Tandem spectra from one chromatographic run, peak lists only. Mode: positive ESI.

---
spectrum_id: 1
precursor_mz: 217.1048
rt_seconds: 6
peaks:
  98.9715: 100
  173.0692: 67
  158.0032: 50
  155.0598: 33
  193.9852: 25
  111.0381: 19
  175.9822: 15
  91.0476: 14
  175.9670: 13
  200.0710: 12
  200.1195: 12
  83.0449: 12
  116.9391: 12
  133.9662: 10
  55.0529: 8
  139.0054: 8
  128.0537: 7
  118.0811: 7
  89.0589: 6
  200.0935: 6
  200.1554: 6
  199.1564: 6

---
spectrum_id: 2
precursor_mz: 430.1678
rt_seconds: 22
peaks:
  191.0949: 100
  395.1091: 92
  219.0880: 43
  254.1239: 18
  145.0926: 11
  198.0852: 11
  377.1017: 10
  173.0844: 8
  313.0887: 6
  179.0291: 5
  163.0659: 4
  237.0985: 4

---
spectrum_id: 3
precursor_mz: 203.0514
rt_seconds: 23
peaks:
  203.0531: 100
  120.9669: 56
  82.9473: 5
  96.9211: 3
  104.9937: 3

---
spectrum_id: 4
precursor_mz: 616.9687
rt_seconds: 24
peaks:
  518.8319: 100
  294.8737: 78
  272.8290: 75
  114.8931: 72
  112.8958: 68
  276.9023: 62
  436.9845: 61
  270.8315: 59
  284.9714: 58
  278.8972: 51
  260.9263: 47
  534.7863: 45
  292.8710: 45
  436.8302: 44
  460.8845: 44
  474.8189: 43
  371.0221: 41
  546.9402: 41
  534.8203: 41
  476.8025: 40
  218.9431: 38
  604.8958: 36

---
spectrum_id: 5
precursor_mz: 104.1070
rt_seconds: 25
peaks:
  104.1091: 100
  60.0825: 31
  58.0677: 27
  59.0739: 2

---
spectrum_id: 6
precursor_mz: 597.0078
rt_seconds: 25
peaks:
  268.9973: 100
  433.0063: 75
  597.0084: 51
  515.0042: 43
  186.9944: 40
  498.8947: 40
  276.8999: 36
  318.9192: 33
  514.8497: 28
  112.8946: 25
  136.9392: 22
  292.8768: 19
  218.9418: 18
  316.9208: 18
  496.9013: 18
  234.9173: 15
  300.9490: 13
  268.8351: 12
  236.9164: 12
  138.9373: 12
  416.8668: 11
  432.8439: 10

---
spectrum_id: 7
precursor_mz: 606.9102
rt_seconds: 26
peaks:
  606.9072: 100
  278.8978: 54
  524.9073: 38
  284.9723: 27
  262.9249: 25
  442.8990: 24
  114.8924: 18
  508.9266: 16
  426.9331: 12
  300.9445: 11
  112.8950: 11
  292.8712: 11
  508.7558: 10
  360.9018: 10
  302.9369: 10
  442.9188: 9
  464.9228: 8
  202.9696: 8
  138.9395: 8
  302.9536: 8
  218.9444: 8
  464.9489: 7

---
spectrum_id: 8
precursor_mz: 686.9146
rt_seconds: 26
peaks:
  686.9111: 100
  522.9047: 40
  276.9013: 34
  506.9342: 30
  440.9104: 29
  424.9340: 28
  260.9274: 26
  292.8732: 24
  284.9681: 21
  300.9403: 16
  136.9387: 15
  530.9902: 14
  382.9468: 13
  588.7862: 12
  464.9486: 12
  522.9277: 11
  532.8107: 10
  448.9753: 9
  218.9439: 9
  604.9013: 9
  112.8978: 8
  546.9450: 8

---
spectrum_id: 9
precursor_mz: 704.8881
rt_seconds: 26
peaks:
  704.8909: 100
  540.8772: 35
  524.9081: 34
  442.9081: 33
  300.9460: 24
  278.8980: 17
  294.8760: 17
  114.8943: 12
  644.8466: 12
  622.8849: 12
  262.9301: 10
  218.9456: 10
  278.9082: 9
  284.9693: 8
  538.9052: 7
  524.7324: 7
  450.8066: 7
  294.8650: 7
  606.9493: 6
  136.9385: 6
  458.8686: 5
  376.8722: 5

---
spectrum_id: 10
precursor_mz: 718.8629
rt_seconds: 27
peaks:
  718.8705: 100
  456.8879: 67
  292.8761: 66
  538.8862: 49
  620.8873: 48
  276.9013: 42
  300.9470: 29
  554.8618: 28
  440.9072: 25
  554.8447: 22
  112.8968: 17
  374.8854: 17
  522.8920: 15
  218.9379: 15
  136.9384: 13
  464.9599: 13
  522.9149: 12
  284.9837: 12
  480.9356: 11
  538.9257: 10
  496.8971: 10
  554.8853: 9

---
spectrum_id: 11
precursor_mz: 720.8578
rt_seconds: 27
peaks:
  720.8618: 100
  540.8841: 46
  556.8582: 33
  294.8736: 28
  458.8775: 23
  660.8281: 19
  278.8953: 17
  300.9443: 16
  622.8673: 15
  316.9190: 10
  284.9804: 8
  89.0632: 6
  622.9749: 6
  302.9455: 6
  294.9287: 6
  474.8717: 5
  136.9392: 5
  458.8565: 5
  440.9064: 5
  236.9110: 5
  218.9414: 5
  114.8936: 5

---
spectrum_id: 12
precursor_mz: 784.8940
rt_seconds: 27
peaks:
  784.8916: 100
  276.9006: 54
  440.9050: 45
  538.8777: 32
  464.9560: 31
  456.8830: 29
  620.8928: 28
  686.9101: 27
  522.9141: 25
  300.9404: 23
  702.8897: 20
  604.9189: 17
  316.9217: 17
  292.8743: 15
  480.9174: 15
  620.8684: 12
  424.9318: 12
  702.9108: 11
  218.9450: 10
  284.9611: 10
  260.9209: 9
  488.8323: 8

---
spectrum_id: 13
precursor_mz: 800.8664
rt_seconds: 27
peaks:
  800.8566: 100
  636.8672: 47
  538.8797: 43
  292.8759: 43
  464.9541: 38
  702.8856: 33
  456.8760: 30
  300.9468: 28
  620.8860: 26
  276.9071: 25
  718.8572: 24
  440.9108: 23
  480.9171: 21
  522.9106: 16
  546.9624: 15
  316.9212: 15
  506.9486: 13
  112.8934: 11
  636.8322: 10
  276.8899: 9
  660.9044: 8
  202.9739: 8

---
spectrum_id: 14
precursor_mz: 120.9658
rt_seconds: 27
peaks:
  79.9941: 100
  61.0417: 89
  61.0676: 17

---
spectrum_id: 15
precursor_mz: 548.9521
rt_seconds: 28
peaks:
  548.9582: 100
  488.9155: 55
  302.9439: 55
  286.9703: 44
  466.9446: 43
  384.9501: 34
  284.9723: 33
  324.9121: 31
  138.9405: 30
  285.0506: 28
  294.8690: 22
  204.9623: 19
  448.9831: 19
  160.9013: 18
  300.9504: 17
  308.9304: 16
  202.9660: 16
  220.9384: 13
  218.9425: 11
  450.9868: 8
  303.0399: 7
  467.0069: 6

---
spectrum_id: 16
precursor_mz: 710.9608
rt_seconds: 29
peaks:
  710.9616: 100
  546.9564: 83
  284.9731: 43
  300.9460: 40
  448.9854: 35
  202.9685: 33
  218.9428: 33
  449.0602: 28
  465.0236: 28
  431.0812: 25
  464.9556: 24
  285.0453: 22
  661.9047: 18
  650.9930: 18
  613.0531: 17
  283.0494: 17
  382.9634: 15
  292.8719: 15
  447.0545: 15
  628.9594: 13
  629.0150: 13
  531.0094: 12

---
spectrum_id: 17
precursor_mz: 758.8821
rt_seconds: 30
peaks:
  480.9384: 100
  578.9162: 78
  431.0724: 75
  677.0956: 66
  496.9054: 60
  283.0536: 52
  136.9397: 51
  758.8807: 50
  267.0786: 44
  595.1511: 35
  316.9241: 32
  284.0568: 27
  595.0807: 26
  578.2151: 26
  234.9218: 22
  300.9430: 19
  184.0654: 15
  349.0858: 13
  184.0760: 7

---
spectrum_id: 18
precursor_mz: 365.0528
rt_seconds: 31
peaks:
  283.0491: 100
  365.0532: 22
  267.0764: 11
  305.1085: 4

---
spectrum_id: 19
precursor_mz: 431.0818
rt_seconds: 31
peaks:
  267.0748: 100
  431.0818: 65
  349.0774: 17
  251.1015: 10

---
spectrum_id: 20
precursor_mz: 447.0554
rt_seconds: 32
peaks:
  283.0490: 100
  447.0521: 28
  267.0762: 10
  327.0883: 8
  365.0566: 7

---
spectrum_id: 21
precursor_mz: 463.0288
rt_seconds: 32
peaks:
  283.0501: 100
  463.0255: 22
  365.0615: 6
  267.0739: 5
  381.0241: 4

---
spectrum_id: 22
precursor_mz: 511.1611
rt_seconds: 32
peaks:
  511.1624: 100
  283.0508: 94
  267.0767: 21
  451.2242: 12

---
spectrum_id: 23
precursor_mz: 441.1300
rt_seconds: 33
peaks:
  441.1341: 100
  283.0521: 14
  235.0616: 11
  267.0802: 3
  424.2567: 2
  195.0375: 1
  396.9649: 1
  251.1063: 1

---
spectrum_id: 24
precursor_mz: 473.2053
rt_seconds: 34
peaks:
  267.0777: 100
  59.0636: 48

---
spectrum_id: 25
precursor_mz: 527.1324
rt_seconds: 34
peaks:
  283.0489: 100
  527.1382: 47
  251.1086: 29
  453.1570: 20
  467.1357: 15

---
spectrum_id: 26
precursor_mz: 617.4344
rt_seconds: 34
peaks:
  617.4408: 100
  453.1694: 81
  437.1989: 16
  425.1401: 15
  608.9220: 13
  557.2173: 12
  409.1656: 10
  600.4362: 10
  299.1468: 8
  437.1783: 5
  410.1515: 5
  101.0968: 5
  615.4863: 5
  411.1711: 4
  191.1314: 4
  581.2356: 4
  409.1500: 4

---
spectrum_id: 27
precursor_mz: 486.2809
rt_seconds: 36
peaks:
  486.2755: 100
  469.3324: 49
  433.3254: 33
  100.1105: 23
  441.2083: 17
  391.3200: 10
  89.0579: 9
  247.1971: 8
  101.0981: 8
  145.1198: 7
  161.1167: 7
  83.0872: 6
  59.0497: 4
  205.1413: 4
  203.1611: 4
  477.8478: 3
  119.0845: 3
  451.3423: 3
  426.0736: 3

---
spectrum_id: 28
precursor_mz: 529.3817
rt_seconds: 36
peaks:
  529.3786: 100
  416.2198: 59
  282.1289: 25
  119.0846: 23
  453.1639: 22
  520.8663: 17
  447.0515: 16
  283.0482: 12
  120.0901: 12
  415.2174: 11
  133.0866: 11
  145.1201: 9
  416.2076: 8
  415.2005: 8
  135.0820: 4
  267.0714: 3

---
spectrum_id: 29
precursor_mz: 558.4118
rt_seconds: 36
peaks:
  558.4170: 100
  541.3937: 18
  541.4203: 6
  59.0534: 4
  145.1210: 3
  549.8900: 3
  349.2612: 3
  175.1382: 3
  89.0621: 3
  191.1298: 3
  117.0898: 3
  101.0937: 3
  159.1382: 2
  144.1729: 2
  203.1647: 2
  233.1841: 1
  131.1053: 1
  115.1101: 1

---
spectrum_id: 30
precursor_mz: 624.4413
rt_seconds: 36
peaks:
  624.4440: 100
  453.1778: 8
  437.1875: 7
  622.4336: 7
  615.9355: 7
  437.2141: 7
  415.2087: 6
  203.1609: 6
  622.3823: 5
  576.4012: 4
  133.0817: 4
  89.0606: 4
  410.3089: 4
  119.0899: 3
  279.1800: 3
  271.7053: 3
  233.1847: 3
  189.1665: 3
  453.1566: 2
  210.1605: 1
  145.1286: 1

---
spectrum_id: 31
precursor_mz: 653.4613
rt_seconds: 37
peaks:
  653.4613: 100
  437.1905: 55
  453.1707: 14
  644.9408: 10
  453.1492: 10
  415.2091: 8
  425.1324: 7
  239.1653: 6
  239.0486: 5
  542.3713: 4
  133.0848: 4
  145.1225: 4
  435.2480: 4
  416.2216: 3
  238.0938: 3
  89.0598: 3
  159.1369: 2

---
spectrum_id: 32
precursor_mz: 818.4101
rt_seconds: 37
peaks:
  415.2110: 100
  432.2380: 48
  387.1790: 22
  818.4094: 16
  404.2072: 12
  119.0851: 10
  281.1385: 5

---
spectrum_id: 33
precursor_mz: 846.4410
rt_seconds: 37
peaks:
  415.2104: 100
  432.2372: 39
  846.4398: 15
  119.0856: 11
  281.1383: 8

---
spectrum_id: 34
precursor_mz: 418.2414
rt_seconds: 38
peaks:
  119.0867: 100
  120.0896: 87
  401.2008: 26
  121.0924: 23
  135.0834: 10
  105.0691: 9
  121.0630: 8
  267.1287: 7
  134.0741: 6
  387.1944: 4

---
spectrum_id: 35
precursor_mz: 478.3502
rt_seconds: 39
peaks:
  478.3531: 100
  469.8341: 46
  443.3137: 30
  461.2117: 15
  469.8450: 15
  89.0623: 13
  461.3314: 12
  145.1190: 11
  191.1231: 10
  189.1445: 10
  133.0861: 8
  115.1122: 6
  133.0905: 4
  103.0785: 4
  351.2311: 3
  131.1091: 2

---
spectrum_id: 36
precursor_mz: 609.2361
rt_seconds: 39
peaks:
  195.0357: 100
  609.2403: 40
  116.9683: 8

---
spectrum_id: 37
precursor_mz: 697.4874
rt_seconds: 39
peaks:
  697.4872: 100
  453.1667: 73
  437.1865: 26
  433.2373: 14
  415.2031: 9
  438.2003: 7
  432.2274: 6
  455.1681: 5
  416.2259: 3

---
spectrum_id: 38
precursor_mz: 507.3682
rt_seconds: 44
peaks:
  507.3679: 100
  498.8574: 40
  133.0845: 5
  191.1275: 4
  145.1245: 4
  425.1535: 3
  89.0601: 3
  189.1473: 3
  101.0952: 2
  159.1407: 2
  177.1121: 2
  293.1992: 2
  205.1467: 2
  505.6660: 2
  59.0500: 2
  147.1058: 2
  437.3054: 2
  221.1474: 2
  219.1705: 2

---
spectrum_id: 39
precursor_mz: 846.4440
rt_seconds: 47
peaks:
  415.2101: 100
  432.2371: 34
  846.4395: 11
  119.0858: 10
  281.1382: 7

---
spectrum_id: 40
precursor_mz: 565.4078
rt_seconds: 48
peaks:
  565.4089: 100
  556.9019: 21
  371.0542: 15
  195.0346: 6
  145.1250: 6
  59.0507: 5
  147.1016: 5
  159.1362: 3
  151.0895: 3
  548.2080: 3
  505.1462: 2
  471.1232: 2
  205.1348: 2
  189.1564: 2
  89.0624: 2
  329.0096: 2
  531.1450: 1
  133.0867: 1

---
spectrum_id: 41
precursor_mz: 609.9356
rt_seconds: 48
peaks:
  609.9384: 100
  195.0376: 77
  601.4274: 14
  116.9680: 12
  196.0413: 11
  600.9205: 9
  89.0602: 4
  177.1100: 3
  355.0665: 3
  159.1393: 3
  195.1327: 3

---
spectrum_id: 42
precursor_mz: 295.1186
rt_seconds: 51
peaks:
  133.0651: 100
  237.0826: 40
  278.1850: 28
  195.0374: 22
  295.1215: 21
  116.9674: 19
  277.1082: 15
  277.2136: 15
  222.1329: 12
  107.0849: 8
  221.1157: 7
  249.2251: 7
  222.1192: 7
  201.0487: 6
  165.0515: 6
  163.1478: 6
  127.0420: 5
  119.0465: 5
  119.0834: 5
  116.9844: 5
  105.0711: 4
  83.0500: 4

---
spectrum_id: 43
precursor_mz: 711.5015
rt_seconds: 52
peaks:
  711.5024: 100
  279.0909: 13
  437.1867: 13
  453.1597: 8
  437.2043: 5
  133.0838: 3
  589.0826: 3
  145.1265: 3
  438.1935: 2
  416.1945: 2
  415.2276: 2
  315.1566: 2
  280.0893: 2
  589.0980: 2
  417.2186: 2
  247.1884: 1
  133.0947: 1
  119.0834: 1
  416.2066: 1
  415.2068: 1

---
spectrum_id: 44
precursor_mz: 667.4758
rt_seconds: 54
peaks:
  667.4762: 100
  253.0888: 21
  195.0371: 12
  473.2572: 7
  159.1310: 6
  307.7186: 6
  473.2844: 6
  541.3580: 5
  437.1862: 4
  116.9662: 3
  421.1546: 3
  103.0752: 3
  59.0513: 3
  59.0639: 2

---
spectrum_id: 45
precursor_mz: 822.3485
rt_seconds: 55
peaks:
  437.1995: 100
  408.1947: 84
  438.1943: 77
  407.1806: 68
  453.1641: 61
  454.1711: 60
  407.1363: 27
  159.1383: 15
  813.5673: 15
  177.1046: 12
  813.5270: 10
  203.1651: 10
  408.1364: 9
  205.1447: 7
  438.1715: 7
  415.2294: 7
  715.5752: 7
  173.1215: 7
  249.1738: 7
  133.0853: 6
  189.1415: 6
  147.1009: 5

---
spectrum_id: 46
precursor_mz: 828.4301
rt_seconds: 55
peaks:
  414.2280: 100
  397.2017: 84
  460.2675: 27
  415.2088: 22
  828.4237: 19
  263.1309: 14
  119.0866: 11
  217.1225: 5
  281.1355: 4

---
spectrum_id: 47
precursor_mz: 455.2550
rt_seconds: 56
peaks:
  455.2560: 100
  59.0629: 33

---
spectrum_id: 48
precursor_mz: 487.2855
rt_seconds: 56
peaks:
  487.2792: 100
  59.0630: 20
  427.1427: 8
  119.0883: 4
  442.2100: 4
  478.3481: 3
  469.3070: 3
  434.3817: 3
  230.1927: 3
  88.0761: 1
  73.0896: 1
  434.3655: 1

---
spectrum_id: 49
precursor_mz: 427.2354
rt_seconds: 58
peaks:
  427.2338: 100
  59.0631: 40
  410.3120: 13
  410.3316: 12
  363.3293: 7
  283.1770: 6
  232.9893: 6
  391.3216: 6
  418.8060: 4
  418.3094: 4
  119.0842: 3

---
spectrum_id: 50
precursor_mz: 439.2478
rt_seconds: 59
peaks:
  119.0864: 100
  439.2473: 82
  261.1097: 69
  133.0637: 27
  135.0806: 17
  353.2378: 16
  422.3240: 13
  379.1367: 13
  117.0732: 12
  111.0479: 10
  421.3341: 9
  133.0817: 8

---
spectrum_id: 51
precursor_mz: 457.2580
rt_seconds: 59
peaks:
  457.2537: 100
  59.0635: 22
  161.1318: 12
  440.2783: 12
  423.2447: 5
  337.2104: 4
  121.1028: 2
  157.1421: 2
  119.0890: 2
  133.1053: 2
  180.9838: 1
  311.1150: 1
  107.0882: 1
  198.9932: 1

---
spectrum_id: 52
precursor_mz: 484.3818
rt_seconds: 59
peaks:
  484.3863: 100
  467.3644: 59
  403.3600: 31
  431.3506: 30
  449.3640: 27
  413.3404: 23
  173.1549: 6
  389.3406: 6
  100.1136: 5
  159.1382: 4
  175.1465: 3
  217.1790: 3
  59.0527: 3
  219.1637: 3
  331.2633: 3
  251.1274: 3
  115.1118: 2

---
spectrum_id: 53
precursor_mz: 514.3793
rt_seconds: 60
peaks:
  514.3812: 100
  100.1135: 32
  415.2125: 21
  505.8647: 17
  119.0849: 14
  497.3660: 9
  456.2878: 5
  497.3840: 5
  135.0800: 4
  89.0608: 4
  281.1368: 4
  177.1131: 4
  191.1273: 3
  133.0859: 3
  83.0892: 3
  159.1405: 3
  371.2440: 3
  479.3704: 2
  189.1459: 2
  161.1157: 2
  249.1670: 2
  413.1972: 2

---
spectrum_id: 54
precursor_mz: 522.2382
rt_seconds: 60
peaks:
  449.1493: 100
  393.0863: 34
  522.2359: 15
  505.2151: 10
  337.0222: 9
  260.9952: 4

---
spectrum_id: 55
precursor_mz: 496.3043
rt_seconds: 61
peaks:
  496.3087: 100
  479.3801: 22
  479.3647: 15
  100.1113: 15
  437.1850: 11
  397.1967: 10
  100.1207: 8
  83.0940: 7
  119.0847: 6
  89.0621: 5
  330.2497: 5
  133.0845: 5
  436.1577: 4
  83.1064: 2
  197.1902: 2

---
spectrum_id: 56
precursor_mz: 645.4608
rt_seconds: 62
peaks:
  645.4681: 100
  230.2469: 24
  231.2511: 11
  636.9513: 7
  145.1248: 2
  203.1630: 2
  159.1363: 2
  628.4180: 2
  57.0764: 1
  89.0623: 1
  495.2237: 1
  643.4779: 1
  628.2111: 1
  221.1464: 1
  205.1426: 1
  59.0559: 1
  173.1535: 1
  407.1949: 1

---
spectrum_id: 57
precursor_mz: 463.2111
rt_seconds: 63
peaks:
  463.2141: 100
  59.0632: 27
  430.0789: 15
  403.2372: 13
  428.2385: 9
  418.2325: 9
  311.1799: 5
  235.1550: 4

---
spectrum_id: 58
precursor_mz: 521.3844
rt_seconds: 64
peaks:
  521.3824: 100
  512.8648: 33
  512.8871: 28
  504.2442: 22
  218.1011: 12
  195.0304: 9
  504.2290: 6
  203.1548: 4
  203.1661: 4
  448.1718: 4
  103.0771: 4
  101.0624: 4
  504.2704: 3
  59.0573: 2
  486.3233: 2

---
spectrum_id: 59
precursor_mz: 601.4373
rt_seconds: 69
peaks:
  601.4401: 100
  592.9335: 24
  541.3209: 3
  275.2793: 2
  59.0527: 2
  57.0367: 2
  159.1368: 2
  147.1064: 1

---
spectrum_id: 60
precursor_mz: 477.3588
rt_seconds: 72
peaks:
  477.3552: 100
  468.8437: 44
  419.1805: 11
  301.2002: 8
  336.2770: 6
  59.0507: 4
  468.8680: 3
  336.2627: 2

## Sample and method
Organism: Homo sapiens
This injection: treatment: aromatase inhibitor therapy; time: 3 months; material: serum; clinical group: no significant arthralgia, stayed on therapy; method: positive mode
Data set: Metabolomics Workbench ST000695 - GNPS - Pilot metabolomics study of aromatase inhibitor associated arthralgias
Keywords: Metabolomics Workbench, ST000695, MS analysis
